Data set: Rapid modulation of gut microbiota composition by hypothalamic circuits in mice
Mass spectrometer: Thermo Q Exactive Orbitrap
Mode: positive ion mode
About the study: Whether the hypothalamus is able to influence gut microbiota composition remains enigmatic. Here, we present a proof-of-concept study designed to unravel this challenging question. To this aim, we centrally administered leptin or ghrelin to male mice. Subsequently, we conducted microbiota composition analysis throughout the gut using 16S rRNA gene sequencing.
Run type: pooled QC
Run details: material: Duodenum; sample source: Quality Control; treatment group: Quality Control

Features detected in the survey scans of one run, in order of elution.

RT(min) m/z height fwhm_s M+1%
9.73 282.142 8.5e4 13 -
9.73 181.988 8.2e4 39 -
9.73 127.087 7.8e4 52 -
9.73 100.112 7.8e4 48 -
9.73 107.060 5.6e4 65 -
9.73 382.196 4.0e4 23 -
9.78 146.980 8.5e5 77 6
9.78 137.046 8.3e5 80 -
9.78 139.050 3.8e5 36 -
9.78 148.060 2.3e5 16 -
9.78 132.077 2.3e5 42 -
9.78 472.276 2.2e5 16 -
9.78 334.197 1.8e5 16 -
9.78 531.311 1.7e5 13 -
9.78 197.001 1.5e5 77 -
9.78 121.040 1.2e5 19 -
9.78 458.261 1.0e5 16 -
9.78 225.098 9.7e4 64 -
9.78 180.990 8.0e4 52 -
9.78 186.981 5.5e4 45 -
9.78 172.133 3.8e4 65 -
9.84 203.139 8.2e5 16 -
9.84 261.144 6.3e5 13 -
9.84 245.161 4.7e5 13 -
9.84 162.112 4.1e5 13 -
9.84 116.082 4.0e5 29 -
9.84 332.181 3.0e5 32 12
9.84 306.144 1.9e5 13 -
9.84 343.197 1.8e5 26 -
9.84 447.244 1.6e5 16 -
9.84 462.236 1.0e5 19 -
9.84 599.389 7.6e4 23 -
9.84 132.066 6.1e4 13 -
9.89 158.117 7.8e5 13 11
9.89 129.105 6.6e5 48 -
9.89 290.171 6.5e5 16 -
9.89 331.197 3.9e5 16 -
9.89 121.065 2.8e5 13 -
9.89 132.098 2.5e5 29 -
9.89 130.109 1.9e5 38 -
9.89 168.065 1.6e5 23 -
9.89 102.066 1.4e5 32 -
9.89 173.128 1.4e5 13 -
9.89 144.081 1.2e5 10 -
9.89 67.029 1.2e5 418 -
9.89 152.107 9.7e4 36 -
9.89 344.181 8.4e4 13 -
9.89 83.068 7.3e4 58 -
9.89 166.093 7.3e4 23 -
9.89 81.988 6.2e4 36 -
9.89 226.012 6.0e4 52 -
9.89 555.314 3.8e4 16 -
9.95 94.053 6.1e5 447 8
9.95 67.042 5.9e5 25 -
9.95 324.155 4.3e5 13 -
9.95 262.128 4.1e5 32 -
9.95 152.070 3.8e5 25 -
9.95 118.065 3.7e5 19 -
9.95 192.101 3.6e5 13 -
9.95 175.110 3.3e5 58 -
9.95 60.081 2.2e5 77 -
10.00 108.068 7.3e5 427 -
10.00 93.045 1.1e5 93 -
10.00 81.064 7.6e4 109 -
10.00 178.122 7.6e4 42 -
10.00 68.050 7.4e4 113 -
10.05 156.042 8.8e5 13 -
10.05 231.145 4.4e5 16 -
10.05 184.985 1.9e5 61 -
10.05 110.060 1.3e5 96 -
10.05 408.310 7.1e4 32 -
10.10 118.122 8.1e5 13 -
10.10 96.064 5.5e5 292 -
10.10 177.134 4.5e5 16 -
10.10 142.110 1.2e5 71 -
10.10 92.002 1.1e5 22 -
10.10 168.077 9.4e4 87 -
10.10 101.071 7.9e4 32 -
10.10 183.989 7.6e4 67 -
10.16 145.108 4.8e5 16 -
10.16 245.161 4.1e5 13 -
10.16 317.182 3.6e5 29 -
10.16 66.034 3.1e5 129 -
10.16 280.129 1.1e5 22 -
10.16 302.171 8.4e4 32 -
10.21 143.081 3.0e5 10 -
10.21 212.095 1.5e5 23 -
10.21 102.066 1.1e5 13 -
10.21 120.077 7.6e4 13 -
10.21 75.055 7.0e4 48 -
10.21 73.084 4.0e4 26 -
10.26 166.102 8.6e5 13 -
10.26 246.145 3.1e5 13 -
10.26 81.042 1.7e5 25 -
10.26 196.097 1.5e5 16 -
10.26 122.119 1.5e5 19 -
10.26 387.223 9.9e4 16 -
10.26 290.160 8.1e4 13 -
10.26 114.055 6.8e4 32 -
10.26 80.033 4.5e4 16 -
10.32 129.105 5.4e5 29 -
10.32 334.139 3.1e5 19 -
10.32 81.048 1.5e5 10 -
10.32 515.282 1.2e5 26 -
10.32 318.165 1.1e5 29 -
10.32 104.042 1.1e5 26 -
10.32 142.086 9.7e4 35 -
10.32 180.087 6.4e4 55 -
10.32 138.122 5.9e4 38 -
10.32 132.142 5.5e4 16 -
10.32 68.045 3.9e4 13 -
10.37 133.106 9.1e5 16 -
10.37 128.071 7.6e5 16 -
10.37 81.047 1.6e5 22 -
10.37 139.050 1.2e5 32 -
10.37 127.086 7.8e4 45 -
10.37 95.063 6.6e4 35 -
10.37 148.100 6.3e4 19 -
10.37 97.063 5.2e4 90 -
10.37 156.102 5.1e4 16 -
10.37 124.076 4.4e4 51 -
10.37 316.186 4.3e4 13 -
10.42 79.029 8.4e5 515 -
10.42 106.086 3.8e5 13 -
10.42 82.042 2.0e5 441 -
10.42 320.181 1.7e5 19 -
10.42 104.066 1.6e5 13 -
10.42 107.967 1.3e5 29 -
10.42 373.208 1.2e5 13 -
10.42 190.107 9.0e4 13 -
10.42 331.197 8.0e4 29 -
10.42 173.078 7.1e4 16 -
10.42 154.086 6.1e4 29 -
10.48 311.072 7.6e5 13 -
10.48 267.133 7.0e5 16 -
10.48 127.050 4.2e5 13 -
10.48 390.076 2.7e5 10 -
10.48 134.081 2.6e5 22 -
10.48 81.988 1.9e5 19 -
10.48 357.249 1.7e5 13 -
10.48 88.112 1.7e5 109 -
10.53 100.076 8.3e5 22 -
10.53 122.096 6.7e5 29 -
10.53 83.058 6.1e5 45 -
10.53 142.123 5.4e5 32 -
10.53 111.044 4.9e5 39 -
10.53 219.080 3.8e5 13 -
10.53 121.065 2.9e5 22 -
10.53 116.107 2.3e5 38 -
10.53 162.093 2.3e5 26 -
10.53 147.078 2.1e5 22 -
10.53 131.120 1.7e5 22 -
10.53 162.080 1.4e5 19 -
10.53 144.081 1.0e5 35 -
10.53 83.049 1.0e5 26 -
10.53 170.118 8.7e4 19 -
10.53 96.057 8.2e4 22 -
10.53 152.107 7.7e4 35 -
10.53 111.079 7.6e4 26 -
10.53 105.070 7.3e4 26 -
10.53 169.097 7.2e4 26 -
10.53 112.076 7.0e4 48 -
10.53 129.068 6.9e4 45 -
10.53 139.087 6.5e4 51 -
10.53 155.118 6.4e4 39 -
10.53 140.070 5.3e4 61 -
10.53 95.085 3.4e4 42 -
10.58 184.094 7.7e5 16 -
10.58 84.057 7.4e5 115 6
10.58 103.039 6.9e5 13 -
10.58 67.042 5.9e5 29 -
10.58 62.060 3.6e5 29 -
10.58 200.068 2.6e5 13 -
10.58 83.040 2.6e5 54 -
10.58 144.065 2.4e5 19 -
10.58 276.155 1.4e5 19 -
10.58 106.053 1.3e5 138 -
10.58 152.065 1.1e5 29 -
10.58 82.053 1.0e5 261 -
10.58 123.941 9.4e4 29 -
10.58 521.511 8.4e4 61 -
10.58 153.066 7.7e4 29 -
10.58 97.040 6.7e4 58 -
10.58 138.066 5.9e4 26 -
10.58 71.024 3.4e4 16 -
10.64 246.145 9.2e5 16 -
10.64 219.134 8.3e5 13 -
10.64 162.166 6.2e5 19 -
10.64 189.087 5.8e5 13 -
10.64 303.166 4.1e5 13 -
10.64 260.160 3.2e5 13 -
10.64 60.081 2.4e5 16 -
10.64 162.128 2.3e5 13 -
10.64 279.100 1.9e5 16 -
10.64 325.147 1.4e5 13 -
10.64 205.097 7.6e4 42 -
10.64 80.037 7.1e4 128 -
10.64 143.118 5.5e4 35 -
10.64 238.099 5.1e4 48 -
10.64 139.988 4.7e4 26 -
